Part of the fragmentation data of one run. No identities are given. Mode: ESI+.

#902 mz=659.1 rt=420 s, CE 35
mz:337.1 int:0.367
mz:347.4 int:0.075
mz:361.2 int:0.053
mz:433.3 int:0.032
mz:466.1 int:0.036
mz:469.2 int:0.301
mz:493.2 int:1.000
mz:494.2 int:0.294
mz:511.2 int:0.121
mz:531.6 int:0.027
mz:612.2 int:0.039
mz:613.5 int:0.045
mz:640.3 int:0.041
mz:641.4 int:0.166

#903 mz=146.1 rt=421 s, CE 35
mz:60.0 int:0.201
mz:87.0 int:1.000
mz:88.0 int:0.045
mz:127.0 int:0.036

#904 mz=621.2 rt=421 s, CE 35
mz:252.2 int:0.363
mz:255.1 int:0.962
mz:265.1 int:0.349
mz:299.0 int:0.557
mz:322.9 int:0.683
mz:342.6 int:0.395
mz:405.8 int:0.492
mz:410.3 int:0.313
mz:411.3 int:0.556
mz:454.7 int:1.000
mz:488.6 int:0.334
mz:559.0 int:0.712
mz:601.4 int:0.627
mz:602.5 int:0.523

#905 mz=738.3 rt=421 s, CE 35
mz:217.9 int:0.279
mz:232.2 int:0.260
mz:255.3 int:0.742
mz:281.1 int:1.000
mz:298.9 int:0.888
mz:305.3 int:0.207
mz:322.9 int:0.639
mz:539.2 int:0.213
mz:561.4 int:0.383
mz:572.2 int:0.981
mz:573.1 int:0.429
mz:573.9 int:0.758
mz:661.3 int:0.290
mz:666.5 int:0.633

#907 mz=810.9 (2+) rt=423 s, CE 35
mz:666.1 int:0.195
mz:680.1 int:0.674
mz:681.1 int:0.105
mz:722.7 int:0.144
mz:727.6 int:0.077
mz:736.7 int:1.000
mz:737.6 int:0.211
mz:788.1 int:0.121
mz:793.6 int:0.102
mz:1065.5 int:0.086
mz:1164.6 int:0.210
mz:1165.6 int:0.109
mz:1221.6 int:0.082
mz:1222.6 int:0.053

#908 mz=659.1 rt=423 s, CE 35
mz:337.1 int:0.152
mz:338.2 int:0.042
mz:361.3 int:0.034
mz:463.7 int:0.024
mz:469.2 int:0.315
mz:470.2 int:0.023
mz:493.2 int:1.000
mz:494.1 int:0.074
mz:510.9 int:0.023
mz:539.8 int:0.034
mz:583.3 int:0.029
mz:628.9 int:0.030
mz:640.5 int:0.068
mz:642.5 int:0.049

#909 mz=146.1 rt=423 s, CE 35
mz:60.0 int:0.211
mz:87.0 int:1.000
mz:88.0 int:0.034
mz:99.0 int:0.021
mz:127.0 int:0.076
mz:130.0 int:0.046

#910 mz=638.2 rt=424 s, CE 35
mz:255.2 int:0.221
mz:268.4 int:0.107
mz:281.0 int:0.340
mz:298.9 int:0.658
mz:323.0 int:1.000
mz:419.1 int:0.123
mz:430.8 int:0.371
mz:436.7 int:0.139
mz:454.8 int:0.411
mz:460.5 int:0.187
mz:470.6 int:0.291
mz:488.5 int:0.906
mz:602.8 int:0.478
mz:620.4 int:0.216

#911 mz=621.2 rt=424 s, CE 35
mz:281.0 int:0.557
mz:298.9 int:1.000
mz:323.3 int:0.286
mz:385.8 int:0.642
mz:411.4 int:0.341
mz:418.9 int:0.341
mz:454.8 int:0.468
mz:458.2 int:0.608
mz:469.8 int:0.681
mz:549.5 int:0.454
mz:556.9 int:0.481
mz:557.7 int:0.307
mz:602.3 int:0.336
mz:605.5 int:0.426

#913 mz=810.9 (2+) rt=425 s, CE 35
mz:666.1 int:0.261
mz:680.0 int:0.914
mz:680.9 int:0.154
mz:722.4 int:0.208
mz:723.1 int:0.186
mz:736.4 int:0.965
mz:737.1 int:1.000
mz:788.1 int:0.315
mz:793.2 int:0.210
mz:994.5 int:0.095
mz:1065.5 int:0.133
mz:1164.6 int:0.309
mz:1165.6 int:0.165
mz:1221.7 int:0.129

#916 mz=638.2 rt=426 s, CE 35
mz:255.1 int:0.290
mz:281.0 int:0.359
mz:298.9 int:1.000
mz:322.8 int:0.969
mz:324.0 int:0.188
mz:429.1 int:0.249
mz:431.2 int:0.253
mz:454.9 int:0.208
mz:470.8 int:0.310
mz:488.5 int:0.401
mz:602.7 int:0.267
mz:607.3 int:0.283
mz:618.5 int:0.150
mz:620.6 int:0.627

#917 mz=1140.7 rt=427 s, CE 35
mz:1011.5 int:0.022
mz:1053.6 int:0.031
mz:1081.7 int:1.000
mz:1082.7 int:0.601
mz:1083.7 int:0.186
mz:1084.7 int:0.067
mz:1121.8 int:0.351
mz:1122.7 int:0.189
mz:1123.7 int:0.072
mz:1124.7 int:0.049

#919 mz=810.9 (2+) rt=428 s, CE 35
mz:665.9 int:0.083
mz:666.7 int:0.088
mz:679.9 int:0.336
mz:680.6 int:0.372
mz:722.5 int:0.070
mz:723.1 int:0.113
mz:736.6 int:1.000
mz:737.6 int:0.196
mz:788.1 int:0.134
mz:793.2 int:0.079
mz:1065.6 int:0.080
mz:1164.6 int:0.218
mz:1165.6 int:0.096
mz:1221.6 int:0.098

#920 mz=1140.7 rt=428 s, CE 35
mz:1010.6 int:0.032
mz:1011.6 int:0.021
mz:1053.7 int:0.050
mz:1081.6 int:1.000
mz:1082.7 int:0.537
mz:1083.7 int:0.259
mz:1084.7 int:0.060
mz:1111.8 int:0.033
mz:1121.6 int:0.348
mz:1122.7 int:0.189
mz:1123.7 int:0.070
mz:1124.8 int:0.026

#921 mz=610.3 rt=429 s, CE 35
mz:195.1 int:0.149
mz:236.1 int:0.073
mz:365.2 int:0.152
mz:368.1 int:0.120
mz:397.2 int:1.000
mz:398.3 int:0.228
mz:399.3 int:0.033
mz:436.3 int:0.101
mz:448.3 int:0.967
mz:449.3 int:0.245
mz:450.2 int:0.060
mz:577.3 int:0.209
mz:578.4 int:0.081
mz:592.4 int:0.038

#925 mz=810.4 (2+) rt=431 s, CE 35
mz:666.0 int:0.253
mz:680.1 int:1.000
mz:681.1 int:0.241
mz:722.4 int:0.112
mz:723.1 int:0.146
mz:736.4 int:0.945
mz:737.1 int:0.983
mz:788.2 int:0.229
mz:793.2 int:0.157
mz:1065.6 int:0.131
mz:1066.6 int:0.097
mz:1164.6 int:0.368
mz:1165.6 int:0.180
mz:1221.6 int:0.145

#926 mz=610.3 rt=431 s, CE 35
mz:195.2 int:0.140
mz:236.2 int:0.061
mz:365.3 int:0.120
mz:366.3 int:0.038
mz:368.3 int:0.133
mz:397.3 int:1.000
mz:398.3 int:0.199
mz:399.4 int:0.040
mz:434.3 int:0.039
mz:436.4 int:0.087
mz:448.3 int:0.900
mz:449.3 int:0.196
mz:577.4 int:0.201
mz:578.4 int:0.086

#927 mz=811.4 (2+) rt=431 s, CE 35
mz:666.1 int:0.156
mz:680.1 int:0.606
mz:681.1 int:0.117
mz:722.7 int:0.158
mz:736.7 int:1.000
mz:737.6 int:0.236
mz:787.9 int:0.134
mz:788.6 int:0.087
mz:793.7 int:0.065
mz:1065.5 int:0.067
mz:1164.6 int:0.156
mz:1165.6 int:0.101
mz:1221.6 int:0.080
mz:1222.6 int:0.057

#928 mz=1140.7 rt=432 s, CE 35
mz:914.4 int:0.021
mz:1010.7 int:0.068
mz:1011.7 int:0.026
mz:1053.7 int:0.023
mz:1054.7 int:0.028
mz:1081.6 int:1.000
mz:1082.7 int:0.586
mz:1083.6 int:0.208
mz:1084.8 int:0.043
mz:1111.6 int:0.022
mz:1121.6 int:0.433
mz:1122.7 int:0.240
mz:1123.7 int:0.075
mz:1124.7 int:0.024

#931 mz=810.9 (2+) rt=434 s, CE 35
mz:666.2 int:0.162
mz:680.1 int:0.568
mz:680.9 int:0.091
mz:722.7 int:0.177
mz:727.7 int:0.069
mz:736.7 int:1.000
mz:737.5 int:0.190
mz:788.0 int:0.161
mz:994.5 int:0.053
mz:1065.5 int:0.102
mz:1066.6 int:0.056
mz:1164.7 int:0.188
mz:1165.7 int:0.112
mz:1221.6 int:0.085

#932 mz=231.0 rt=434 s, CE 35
mz:129.2 int:0.134
mz:142.2 int:0.212
mz:148.1 int:0.165
mz:184.1 int:0.258
mz:185.0 int:0.087
mz:185.9 int:0.102
mz:188.9 int:0.090
mz:194.3 int:0.178
mz:202.0 int:0.105
mz:203.3 int:0.099
mz:211.4 int:0.253
mz:212.2 int:1.000
mz:213.1 int:0.330
mz:214.2 int:0.695

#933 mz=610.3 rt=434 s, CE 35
mz:195.2 int:0.180
mz:236.1 int:0.084
mz:365.2 int:0.107
mz:366.3 int:0.059
mz:368.2 int:0.118
mz:396.6 int:0.093
mz:397.3 int:0.907
mz:398.4 int:0.221
mz:399.4 int:0.050
mz:436.2 int:0.096
mz:448.2 int:1.000
mz:449.2 int:0.258
mz:577.4 int:0.211
mz:578.3 int:0.081

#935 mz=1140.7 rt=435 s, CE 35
mz:879.5 int:0.021
mz:915.8 int:0.025
mz:1010.6 int:0.091
mz:1011.8 int:0.031
mz:1053.6 int:0.054
mz:1081.6 int:1.000
mz:1082.6 int:0.729
mz:1083.7 int:0.221
mz:1084.7 int:0.071
mz:1111.7 int:0.031
mz:1121.6 int:0.501
mz:1122.6 int:0.230
mz:1123.5 int:0.090
mz:1124.7 int:0.024

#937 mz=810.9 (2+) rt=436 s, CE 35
mz:665.9 int:0.102
mz:666.6 int:0.075
mz:679.9 int:0.358
mz:680.5 int:0.401
mz:722.4 int:0.095
mz:728.0 int:0.074
mz:736.7 int:1.000
mz:737.6 int:0.232
mz:788.1 int:0.192
mz:793.6 int:0.084
mz:1065.5 int:0.099
mz:1164.6 int:0.219
mz:1165.6 int:0.097
mz:1221.6 int:0.090

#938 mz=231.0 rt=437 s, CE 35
mz:86.0 int:0.331
mz:140.4 int:0.151
mz:143.0 int:0.339
mz:147.0 int:0.141
mz:160.2 int:0.203
mz:162.9 int:0.208
mz:184.2 int:0.153
mz:190.2 int:0.290
mz:194.1 int:0.519
mz:202.0 int:0.272
mz:212.1 int:1.000
mz:213.2 int:0.634
mz:214.1 int:0.244
mz:219.1 int:0.185

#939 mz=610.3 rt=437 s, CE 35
mz:195.2 int:0.147
mz:236.3 int:0.082
mz:365.2 int:0.139
mz:366.3 int:0.043
mz:368.3 int:0.098
mz:397.3 int:0.973
mz:398.3 int:0.248
mz:399.3 int:0.046
mz:436.2 int:0.124
mz:448.3 int:1.000
mz:449.3 int:0.256
mz:450.3 int:0.039
mz:577.4 int:0.229
mz:578.3 int:0.093

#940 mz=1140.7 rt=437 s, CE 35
mz:1010.9 int:0.039
mz:1011.7 int:0.023
mz:1053.7 int:0.033
mz:1081.6 int:1.000
mz:1082.6 int:0.489
mz:1083.7 int:0.227
mz:1084.7 int:0.040
mz:1111.7 int:0.021
mz:1121.7 int:0.315
mz:1122.7 int:0.146
mz:1123.6 int:0.085

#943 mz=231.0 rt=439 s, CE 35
mz:86.1 int:0.075
mz:114.2 int:0.086
mz:142.3 int:0.227
mz:144.2 int:0.118
mz:170.1 int:0.113
mz:182.3 int:0.083
mz:184.1 int:0.118
mz:185.0 int:0.130
mz:194.2 int:0.160
mz:202.2 int:0.175
mz:208.9 int:0.103
mz:212.1 int:1.000
mz:213.1 int:0.227
mz:214.2 int:0.391

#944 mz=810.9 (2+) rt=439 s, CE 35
mz:666.1 int:0.181
mz:680.1 int:0.568
mz:681.1 int:0.089
mz:722.7 int:0.158
mz:728.0 int:0.070
mz:736.6 int:1.000
mz:737.6 int:0.181
mz:787.9 int:0.075
mz:788.6 int:0.134
mz:1065.5 int:0.085
mz:1066.7 int:0.063
mz:1164.6 int:0.218
mz:1165.6 int:0.143
mz:1221.6 int:0.093

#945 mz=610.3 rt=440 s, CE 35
mz:195.1 int:0.164
mz:236.3 int:0.075
mz:365.2 int:0.116
mz:366.3 int:0.059
mz:368.2 int:0.092
mz:397.2 int:1.000
mz:398.3 int:0.258
mz:436.2 int:0.119
mz:437.2 int:0.037
mz:448.3 int:0.979
mz:449.3 int:0.234
mz:450.3 int:0.035
mz:577.3 int:0.227
mz:578.3 int:0.085

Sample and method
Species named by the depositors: Solanum melongena
MS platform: LTQ-FT (Thermo Fisher Scientific)
Sample: cultivar: Senryounigou; organism: Solanum melongena; tissue: peel of fruit
Title: Comparison of metabolites among eggplant fruit tissues
Repository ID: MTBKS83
